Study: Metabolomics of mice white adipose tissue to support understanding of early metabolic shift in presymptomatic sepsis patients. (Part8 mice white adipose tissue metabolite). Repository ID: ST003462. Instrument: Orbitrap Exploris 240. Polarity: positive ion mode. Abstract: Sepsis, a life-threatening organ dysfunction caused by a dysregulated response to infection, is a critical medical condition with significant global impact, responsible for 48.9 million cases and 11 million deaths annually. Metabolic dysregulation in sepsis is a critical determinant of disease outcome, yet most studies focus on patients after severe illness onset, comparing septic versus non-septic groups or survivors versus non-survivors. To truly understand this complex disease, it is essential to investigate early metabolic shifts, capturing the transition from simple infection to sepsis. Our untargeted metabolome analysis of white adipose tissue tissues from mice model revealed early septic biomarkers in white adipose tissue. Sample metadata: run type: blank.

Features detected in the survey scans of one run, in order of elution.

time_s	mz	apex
368	103.039	2.2e4
368	313.186	3.9e5
368	241.095	8.1e4
368	192.972	3.9e4
368	141.031	3.5e4
368	237.221	2.8e4
368	271.227	2.3e4
368	172.097	2.2e4
368	272.258	1.9e4
369	314.181	4.4e5
369	297.154	3.6e5
369	233.102	4.5e4
369	472.780	2.2e4
369	364.834	2.2e4
369	259.115	2.1e4
370	282.170	2.0e5
370	185.081	4.3e4
370	161.117	3.5e4
370	132.066	2.7e4
370	179.128	1.6e5
370	184.144	1.2e5
370	201.110	5.6e4
370	227.089	4.1e4
370	119.070	3.5e4
370	139.123	3.2e4
370	162.128	2.6e4
370	169.122	2.0e4
371	96.159	6.1e4
371	112.076	2.9e4
372	209.138	4.1e5
372	177.076	1.0e5
372	129.055	4.2e4
372	67.054	3.9e4
372	231.120	3.6e4
372	181.072	3.1e4
372	200.184	2.9e4
372	326.269	2.9e4
372	85.101	2.7e4
372	171.115	2.4e5
372	127.125	7.9e4
